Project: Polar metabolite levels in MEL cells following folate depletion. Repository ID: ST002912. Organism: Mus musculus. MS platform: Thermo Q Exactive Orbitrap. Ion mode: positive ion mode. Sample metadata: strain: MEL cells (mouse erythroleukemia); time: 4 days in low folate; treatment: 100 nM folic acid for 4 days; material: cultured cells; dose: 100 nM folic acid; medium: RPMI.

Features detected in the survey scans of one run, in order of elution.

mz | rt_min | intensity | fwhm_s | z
318.077 | 8.87 | 3.3e5 | 7 | -
157.074 | 8.87 | 2.9e5 | 11 | -
412.117 | 8.87 | 2.9e5 | 9 | -
266.096 | 8.87 | 2.1e5 | 7 | -
261.167 | 8.89 | 7.9e5 | 16 | -
385.153 | 8.89 | 6.2e5 | 8 | -
261.175 | 8.89 | 5.9e5 | 16 | -
469.197 | 8.89 | 4.4e5 | 8 | -
457.139 | 8.89 | 1.2e5 | 9 | -
344.073 | 8.91 | 7.6e5 | 12 | -
401.639 | 8.91 | 5.6e5 | 8 | -
166.063 | 8.91 | 4.7e5 | 18 | -
260.040 | 8.91 | 4.3e5 | 15 | -
530.190 | 8.91 | 3.9e5 | 7 | -
292.156 | 8.91 | 3.3e5 | 8 | -
457.125 | 8.91 | 3.1e5 | 12 | -
524.136 | 8.91 | 2.6e5 | 7 | -
364.702 | 8.91 | 2.4e5 | 12 | -
91.743 | 8.91 | 2.3e5 | 11 | -
545.181 | 8.91 | 2.3e5 | 7 | -
627.172 | 8.95 | 7.4e5 | 9 | -
396.157 | 8.95 | 6.2e5 | 14 | -
277.083 | 8.95 | 6.2e5 | 7 | -
553.169 | 8.95 | 5.0e5 | 9 | -
405.209 | 8.96 | 5.2e5 | 16 | -
527.198 | 8.98 | 4.7e5 | 9 | -
210.196 | 8.98 | 3.6e5 | 32 | -
282.095 | 8.98 | 3.1e5 | 7 | -
135.095 | 8.98 | 2.9e5 | 11 | -
338.083 | 8.98 | 2.6e5 | 14 | -
133.063 | 9.02 | 6.9e5 | 14 | -
302.063 | 9.02 | 3.3e5 | 10 | -
468.141 | 9.04 | 2.0e5 | 7 | -
149.023 | 9.06 | 4.9e5 | 25 | -
116.071 | 9.06 | 4.8e5 | 48 | -
214.091 | 9.06 | 4.5e5 | 23 | -
760.582 | 9.06 | 3.3e5 | 32 | -
102.128 | 9.06 | 2.9e5 | 27 | -
182.165 | 9.06 | 2.9e5 | 25 | -
180.087 | 9.06 | 2.8e5 | 16 | -
353.120 | 9.06 | 2.3e5 | 7 | -
90.078 | 9.06 | 2.0e5 | 9 | -
433.330 | 9.06 | 1.8e5 | 5 | -
292.156 | 9.06 | 1.6e5 | 9 | -
414.064 | 9.06 | 1.3e5 | 9 | -
258.083 | 9.10 | 6.0e5 | 7 | -
343.153 | 9.10 | 5.1e5 | 16 | -
83.060 | 9.10 | 4.8e5 | 16 | -
194.077 | 9.10 | 4.6e5 | 14 | -
89.107 | 9.10 | 3.7e5 | 20 | -
172.133 | 9.10 | 2.9e5 | 23 | -
320.115 | 9.10 | 2.7e5 | 11 | -
309.129 | 9.10 | 2.0e5 | 11 | -
436.342 | 9.10 | 1.8e5 | 18 | -
399.187 | 9.10 | 1.8e5 | 8 | -
328.186 | 9.10 | 1.8e5 | 8 | -
377.132 | 9.10 | 1.5e5 | 14 | -
378.150 | 9.10 | 1.1e5 | 7 | -
348.575 | 9.10 | 1.1e5 | 9 | -
327.008 | 9.10 | 1.1e5 | 7 | -
438.378 | 9.10 | 8.9e4 | 5 | -
322.107 | 9.10 | 8.5e4 | 5 | -
406.212 | 9.10 | 8.1e4 | 7 | -
374.214 | 9.10 | 7.6e4 | 7 | -
370.197 | 9.10 | 7.5e4 | 5 | -
427.389 | 9.11 | 1.1e5 | 10 | -
88.076 | 9.13 | 6.6e5 | 32 | -
158.165 | 9.13 | 6.1e5 | 23 | -
203.053 | 9.13 | 5.8e5 | 14 | -
194.084 | 9.13 | 4.3e5 | 27 | -
202.180 | 9.13 | 3.9e5 | 29 | -
214.032 | 9.13 | 3.7e5 | 9 | -
232.042 | 9.13 | 3.2e5 | 11 | -
119.090 | 9.13 | 2.7e5 | 27 | -
234.076 | 9.13 | 2.2e5 | 14 | -
398.110 | 9.13 | 1.5e5 | 10 | -
420.331 | 9.13 | 1.3e5 | 14 | -
393.290 | 9.13 | 1.2e5 | 7 | -
158.081 | 9.13 | 1.2e5 | 9 | -
340.153 | 9.13 | 1.1e5 | 9 | -
323.108 | 9.13 | 9.9e4 | 5 | -
321.106 | 9.13 | 8.1e4 | 5 | -
333.085 | 9.13 | 6.8e4 | 11 | -
332.145 | 9.13 | 6.0e4 | 5 | -
472.239 | 9.13 | 5.6e4 | 7 | -
370.052 | 9.15 | 3.7e5 | 10 | -
335.094 | 9.15 | 1.9e5 | 13 | -
391.102 | 9.15 | 8.8e4 | 7 | -
320.090 | 9.17 | 7.5e5 | 16 | 1
261.108 | 9.17 | 4.2e5 | 14 | -
190.107 | 9.17 | 3.9e5 | 23 | -
73.789 | 9.17 | 3.5e5 | 9 | -
128.107 | 9.17 | 3.3e5 | 20 | -
377.203 | 9.17 | 2.6e5 | 10 | -
284.196 | 9.17 | 2.5e5 | 15 | -
208.045 | 9.17 | 1.7e5 | 11 | -
244.191 | 9.17 | 1.7e5 | 11 | -
297.092 | 9.17 | 1.6e5 | 6 | -
252.144 | 9.17 | 1.6e5 | 8 | -
258.244 | 9.17 | 1.6e5 | 7 | -
200.164 | 9.17 | 1.4e5 | 9 | -
170.096 | 9.17 | 1.3e5 | 14 | -
350.121 | 9.17 | 1.3e5 | 14 | -
339.264 | 9.17 | 1.1e5 | 13 | -
301.074 | 9.17 | 1.1e5 | 7 | -
258.076 | 9.17 | 9.6e4 | 7 | -
330.072 | 9.17 | 7.3e4 | 5 | -
398.096 | 9.17 | 7.2e4 | 9 | -
384.149 | 9.17 | 6.1e4 | 7 | -
460.240 | 9.17 | 6.1e4 | 7 | -
432.238 | 9.17 | 6.0e4 | 9 | -
375.198 | 9.17 | 5.6e4 | 5 | -
284.079 | 9.19 | 1.7e5 | 10 | -
426.047 | 9.19 | 1.3e5 | 9 | -
431.384 | 9.19 | 9.8e4 | 11 | -
277.199 | 9.19 | 7.6e4 | 7 | -
254.068 | 9.19 | 6.0e4 | 7 | -
170.058 | 9.21 | 7.6e5 | 14 | -
123.040 | 9.21 | 5.0e5 | 23 | -
225.072 | 9.21 | 4.1e5 | 27 | -
694.126 | 9.21 | 3.9e5 | 14 | 1
172.116 | 9.21 | 2.5e5 | 27 | -
329.145 | 9.21 | 2.1e5 | 14 | 1
190.035 | 9.21 | 2.0e5 | 25 | -
82.014 | 9.21 | 1.9e5 | 16 | -
131.118 | 9.21 | 1.6e5 | 18 | -
469.070 | 9.21 | 1.4e5 | 11 | -
470.261 | 9.21 | 1.2e5 | 11 | -
386.146 | 9.21 | 1.2e5 | 10 | -
163.054 | 9.21 | 1.1e5 | 9 | -
335.063 | 9.21 | 1.1e5 | 7 | -
387.152 | 9.21 | 7.7e4 | 5 | -
324.217 | 9.21 | 7.1e4 | 7 | -
279.118 | 9.21 | 7.0e4 | 7 | -
372.238 | 9.21 | 7.0e4 | 9 | -
351.069 | 9.21 | 6.8e4 | 9 | -
471.264 | 9.21 | 6.7e4 | 7 | -
311.185 | 9.21 | 6.2e4 | 7 | -
316.284 | 9.21 | 6.0e4 | 7 | -
482.405 | 9.21 | 5.7e4 | 16 | -
136.062 | 9.25 | 5.6e5 | 16 | -
159.149 | 9.25 | 4.7e5 | 27 | -
235.634 | 9.25 | 4.5e5 | 14 | -
130.043 | 9.25 | 4.2e5 | 20 | -
428.036 | 9.25 | 2.9e5 | 13 | -
195.123 | 9.25 | 2.2e5 | 16 | -
465.105 | 9.25 | 1.4e5 | 7 | -
313.143 | 9.25 | 1.2e5 | 11 | -
114.111 | 9.25 | 1.0e5 | 9 | -
394.352 | 9.25 | 8.1e4 | 11 | -
328.223 | 9.25 | 7.4e4 | 7 | -
289.248 | 9.25 | 6.1e4 | 9 | -
294.122 | 9.25 | 5.8e4 | 5 | -
343.546 | 9.25 | 5.7e4 | 5 | -
542.068 | 9.27 | 7.4e5 | 11 | 1
358.164 | 9.27 | 1.6e5 | 11 | -
524.057 | 9.27 | 1.3e5 | 14 | -
384.548 | 9.27 | 7.0e4 | 9 | -
309.048 | 9.29 | 4.6e5 | 11 | 1
73.901 | 9.29 | 3.5e5 | 16 | -
189.123 | 9.29 | 3.5e5 | 11 | -
374.130 | 9.29 | 3.0e5 | 13 | 1
560.078 | 9.29 | 2.9e5 | 16 | -
279.159 | 9.29 | 2.2e5 | 15 | -
143.154 | 9.29 | 2.1e5 | 23 | -
132.102 | 9.29 | 1.9e5 | 16 | -
383.399 | 9.29 | 1.8e5 | 15 | 1
273.253 | 9.29 | 1.7e5 | 19 | 1
297.084 | 9.29 | 1.5e5 | 14 | -
296.043 | 9.29 | 1.5e5 | 18 | -
382.115 | 9.29 | 1.3e5 | 7 | -
272.053 | 9.29 | 1.3e5 | 9 | -
339.345 | 9.29 | 1.3e5 | 16 | -
304.161 | 9.29 | 1.2e5 | 10 | -
331.030 | 9.29 | 1.2e5 | 7 | -
266.123 | 9.29 | 1.1e5 | 9 | -
295.102 | 9.29 | 1.0e5 | 11 | -
367.150 | 9.29 | 1.0e5 | 16 | -
265.139 | 9.29 | 9.8e4 | 9 | -
460.269 | 9.29 | 9.5e4 | 9 | -
379.071 | 9.29 | 8.9e4 | 7 | -
364.136 | 9.29 | 7.9e4 | 5 | -
455.117 | 9.29 | 7.8e4 | 5 | -
364.117 | 9.29 | 7.4e4 | 7 | -
331.142 | 9.29 | 7.0e4 | 9 | -
413.126 | 9.29 | 6.7e4 | 7 | -
280.028 | 9.29 | 6.4e4 | 5 | -
341.101 | 9.29 | 6.2e4 | 11 | -
358.233 | 9.29 | 6.2e4 | 5 | -
395.049 | 9.29 | 6.0e4 | 7 | -
442.127 | 9.30 | 3.2e5 | 11 | -
281.061 | 9.32 | 7.0e5 | 10 | -
298.039 | 9.32 | 7.0e5 | 7 | -
283.067 | 9.32 | 4.2e5 | 11 | 1
221.003 | 9.32 | 3.9e5 | 9 | -
276.196 | 9.32 | 3.3e5 | 20 | -
256.013 | 9.32 | 3.1e5 | 7 | -
151.048 | 9.32 | 3.0e5 | 9 | -
191.066 | 9.32 | 2.2e5 | 32 | -
293.145 | 9.32 | 2.2e5 | 7 | -
158.154 | 9.32 | 2.2e5 | 18 | -
233.113 | 9.32 | 2.0e5 | 16 | -
185.032 | 9.32 | 2.0e5 | 14 | -
73.900 | 9.32 | 1.9e5 | 11 | -
385.171 | 9.32 | 1.8e5 | 20 | 1
283.059 | 9.32 | 1.4e5 | 7 | -
702.071 | 9.32 | 1.1e5 | 11 | -
355.115 | 9.32 | 9.4e4 | 7 | -
390.096 | 9.32 | 9.2e4 | 16 | -
521.110 | 9.32 | 8.9e4 | 5 | -
314.053 | 9.32 | 8.3e4 | 11 | -
258.249 | 9.32 | 8.2e4 | 7 | -
532.383 | 9.32 | 8.0e4 | 7 | -
352.320 | 9.32 | 7.5e4 | 7 | -
424.570 | 9.32 | 6.6e4 | 7 | -
256.175 | 9.32 | 6.5e4 | 7 | -
277.180 | 9.32 | 6.0e4 | 9 | -
529.062 | 9.32 | 5.9e4 | 5 | -
345.077 | 9.34 | 2.9e5 | 9 | 1
147.123 | 9.36 | 7.2e5 | 16 | -
147.087 | 9.36 | 6.7e5 | 16 | -
278.032 | 9.36 | 4.1e5 | 15 | 1
147.064 | 9.36 | 4.0e5 | 14 | -
848.133 | 9.36 | 3.9e5 | 11 | -
147.066 | 9.36 | 3.8e5 | 11 | -
130.089 | 9.36 | 3.0e5 | 9 | -
406.115 | 9.36 | 2.1e5 | 9 | -
439.551 | 9.36 | 1.7e5 | 11 | 2
130.098 | 9.36 | 1.4e5 | 14 | -
462.181 | 9.36 | 1.3e5 | 16 | -
397.022 | 9.36 | 1.2e5 | 7 | -
467.055 | 9.36 | 1.0e5 | 11 | -
407.121 | 9.36 | 9.4e4 | 7 | -
415.042 | 9.36 | 8.8e4 | 11 | -
378.032 | 9.36 | 8.8e4 | 5 | -
396.113 | 9.36 | 8.6e4 | 7 | -
263.002 | 9.36 | 8.4e4 | 9 | -
429.136 | 9.36 | 8.2e4 | 11 | -
266.115 | 9.36 | 8.1e4 | 7 | -
311.123 | 9.36 | 7.9e4 | 7 | -
508.129 | 9.36 | 7.9e4 | 7 | -
537.166 | 9.36 | 7.4e4 | 7 | -
285.082 | 9.36 | 6.6e4 | 7 | -
527.567 | 9.38 | 2.5e5 | 9 | 1
210.061 | 9.40 | 6.0e5 | 34 | -
250.047 | 9.40 | 5.8e5 | 10 | -
147.018 | 9.40 | 5.3e5 | 11 | -
131.047 | 9.40 | 4.9e5 | 18 | -
147.135 | 9.40 | 4.3e5 | 14 | -
110.027 | 9.40 | 3.2e5 | 14 | -
456.166 | 9.40 | 1.9e5 | 7 | -
232.042 | 9.40 | 1.7e5 | 18 | -
281.134 | 9.40 | 1.5e5 | 9 | -
75.031 | 9.40 | 1.4e5 | 11 | -
295.113 | 9.40 | 1.4e5 | 7 | -
536.166 | 9.40 | 1.3e5 | 7 | -
523.571 | 9.40 | 1.2e5 | 9 | -
297.040 | 9.40 | 1.1e5 | 14 | -
329.005 | 9.40 | 1.0e5 | 18 | -
389.166 | 9.40 | 9.8e4 | 7 | -
409.183 | 9.40 | 9.7e4 | 7 | -
285.031 | 9.40 | 8.0e4 | 5 | -
496.126 | 9.40 | 8.0e4 | 7 | 1
382.042 | 9.44 | 5.7e5 | 17 | -
171.076 | 9.44 | 4.4e5 | 16 | -
507.126 | 9.44 | 4.3e5 | 9 | -
207.061 | 9.44 | 4.1e5 | 25 | -
167.154 | 9.44 | 3.6e5 | 39 | -
146.980 | 9.44 | 3.1e5 | 32 | -
431.562 | 9.44 | 2.9e5 | 9 | 2
435.020 | 9.44 | 2.6e5 | 18 | 1
349.143 | 9.44 | 2.1e5 | 14 | -
389.178 | 9.44 | 2.0e5 | 11 | -
112.039 | 9.44 | 1.9e5 | 16 | -
550.065 | 9.44 | 1.6e5 | 16 | -
509.085 | 9.44 | 1.1e5 | 5 | -
258.072 | 9.44 | 9.8e4 | 9 | -
272.172 | 9.44 | 9.3e4 | 20 | -
396.028 | 9.44 | 8.9e4 | 7 | -
345.127 | 9.44 | 7.5e4 | 9 | -
300.074 | 9.44 | 7.1e4 | 7 | -
361.183 | 9.46 | 7.5e5 | 12 | -
393.082 | 9.46 | 1.2e5 | 14 | -
423.111 | 9.46 | 1.0e5 | 16 | -
368.082 | 9.48 | 7.7e5 | 16 | 1
144.982 | 9.48 | 7.6e5 | 27 | -
323.144 | 9.48 | 7.4e5 | 12 | 1
104.071 | 9.48 | 6.9e5 | 32 | -
276.998 | 9.48 | 5.9e5 | 7 | -
394.078 | 9.48 | 4.1e5 | 20 | -
177.031 | 9.48 | 4.0e5 | 11 | -
377.028 | 9.48 | 3.1e5 | 20 | -
147.137 | 9.48 | 2.0e5 | 11 | -
279.686 | 9.48 | 1.8e5 | 12 | -
387.070 | 9.48 | 1.6e5 | 9 | -
405.118 | 9.48 | 1.4e5 | 7 | -
377.058 | 9.48 | 1.3e5 | 7 | -
344.065 | 9.48 | 1.3e5 | 9 | -
268.103 | 9.48 | 1.3e5 | 9 | -
528.069 | 9.48 | 1.3e5 | 9 | -
195.123 | 9.48 | 1.1e5 | 11 | -
318.025 | 9.48 | 1.1e5 | 14 | -
330.997 | 9.48 | 1.1e5 | 11 | -
404.112 | 9.48 | 9.8e4 | 9 | -
279.118 | 9.48 | 9.3e4 | 9 | -
444.332 | 9.48 | 8.3e4 | 7 | -
376.539 | 9.48 | 7.7e4 | 7 | -
345.069 | 9.48 | 7.2e4 | 9 | -
256.175 | 9.48 | 7.0e4 | 7 | -
483.109 | 9.49 | 3.5e5 | 12 | 1
492.113 | 9.51 | 7.9e5 | 16 | -
233.077 | 9.51 | 5.6e5 | 9 | -
379.087 | 9.51 | 5.0e5 | 25 | 1
362.060 | 9.51 | 5.0e5 | 24 | 1
399.013 | 9.51 | 4.0e5 | 16 | 1
171.017 | 9.51 | 3.9e5 | 9 | -
416.067 | 9.51 | 3.6e5 | 17 | 1
133.101 | 9.51 | 3.4e5 | 11 | -
377.038 | 9.51 | 3.2e5 | 24 | -
331.062 | 9.51 | 3.2e5 | 10 | -
351.055 | 9.51 | 2.5e5 | 15 | -
70.029 | 9.51 | 2.2e5 | 11 | -
317.078 | 9.51 | 2.1e5 | 10 | -
442.089 | 9.51 | 2.1e5 | 11 | 1
231.097 | 9.51 | 2.0e5 | 9 | -
255.059 | 9.51 | 2.0e5 | 9 | -
365.130 | 9.51 | 1.9e5 | 9 | -
360.150 | 9.51 | 1.8e5 | 14 | -
287.083 | 9.51 | 1.5e5 | 7 | -
545.092 | 9.51 | 1.4e5 | 12 | 1
456.208 | 9.51 | 1.3e5 | 14 | -
422.113 | 9.51 | 1.2e5 | 7 | -
405.144 | 9.51 | 1.2e5 | 11 | -
365.105 | 9.51 | 1.2e5 | 9 | -
398.016 | 9.51 | 1.1e5 | 16 | -
287.096 | 9.51 | 1.1e5 | 7 | -
412.138 | 9.51 | 1.0e5 | 9 | -
304.114 | 9.51 | 9.8e4 | 7 | -
396.987 | 9.51 | 9.3e4 | 7 | -
282.063 | 9.51 | 8.7e4 | 9 | -
300.201 | 9.51 | 8.4e4 | 7 | -
313.012 | 9.51 | 8.0e4 | 7 | -
462.114 | 9.51 | 7.5e4 | 9 | -
389.011 | 9.51 | 7.0e4 | 11 | -
399.034 | 9.51 | 6.6e4 | 9 | -
362.085 | 9.51 | 6.4e4 | 5 | -
421.322 | 9.51 | 6.3e4 | 7 | -
428.097 | 9.51 | 6.2e4 | 5 | -
344.207 | 9.51 | 6.1e4 | 5 | -
384.077 | 9.51 | 6.1e4 | 7 | -
292.972 | 9.51 | 5.5e4 | 9 | -
333.051 | 9.53 | 6.2e4 | 7 | -
255.016 | 9.55 | 6.8e5 | 18 | -
266.087 | 9.55 | 5.2e5 | 14 | -
190.071 | 9.55 | 4.7e5 | 14 | -
373.037 | 9.55 | 2.5e5 | 15 | -
368.049 | 9.55 | 1.6e5 | 9 | -
450.104 | 9.55 | 1.5e5 | 11 | -
365.012 | 9.55 | 1.3e5 | 7 | -
491.190 | 9.55 | 1.3e5 | 7 | -
523.072 | 9.55 | 1.2e5 | 25 | -
362.186 | 9.55 | 1.1e5 | 5 | -
508.096 | 9.55 | 1.0e5 | 7 | -
509.069 | 9.55 | 8.1e4 | 5 | -
468.047 | 9.55 | 7.5e4 | 11 | -
364.117 | 9.55 | 6.9e4 | 5 | -
321.033 | 9.55 | 6.6e4 | 5 | -
318.107 | 9.55 | 6.3e4 | 7 | -
361.171 | 9.57 | 1.6e5 | 11 | -
133.065 | 9.59 | 7.2e5 | 11 | -
111.008 | 9.59 | 4.8e5 | 20 | -
72.044 | 9.59 | 1.3e5 | 11 | -
133.043 | 9.59 | 1.0e5 | 9 | -
413.038 | 9.59 | 9.7e4 | 11 | -
391.193 | 9.59 | 9.4e4 | 11 | -
267.097 | 9.59 | 7.1e4 | 7 | -
323.018 | 9.59 | 6.7e4 | 5 | -
396.094 | 9.59 | 5.8e4 | 5 | -
333.175 | 9.61 | 6.0e4 | 7 | -
113.023 | 9.63 | 7.5e5 | 20 | -
222.097 | 9.63 | 6.8e5 | 20 | -
308.232 | 9.63 | 6.4e5 | 10 | -
136.062 | 9.63 | 4.6e5 | 25 | -
307.912 | 9.63 | 4.1e5 | 14 | -
568.053 | 9.63 | 3.5e5 | 23 | -
668.140 | 9.63 | 2.9e5 | 11 | -
284.530 | 9.63 | 2.6e5 | 11 | -
87.044 | 9.63 | 2.3e5 | 11 | -
272.043 | 9.63 | 2.1e5 | 16 | -
430.064 | 9.63 | 1.9e5 | 16 | -
279.979 | 9.63 | 1.8e5 | 5 | -
288.092 | 9.63 | 1.6e5 | 7 | -
276.040 | 9.63 | 1.3e5 | 7 | -
284.080 | 9.63 | 1.1e5 | 7 | -
265.103 | 9.63 | 1.1e5 | 7 | -
491.112 | 9.63 | 8.5e4 | 9 | -
313.099 | 9.64 | 1.6e5 | 9 | -
250.093 | 9.66 | 3.0e5 | 10 | -
142.032 | 9.66 | 2.9e5 | 9 | -
264.107 | 9.66 | 2.4e5 | 9 | -
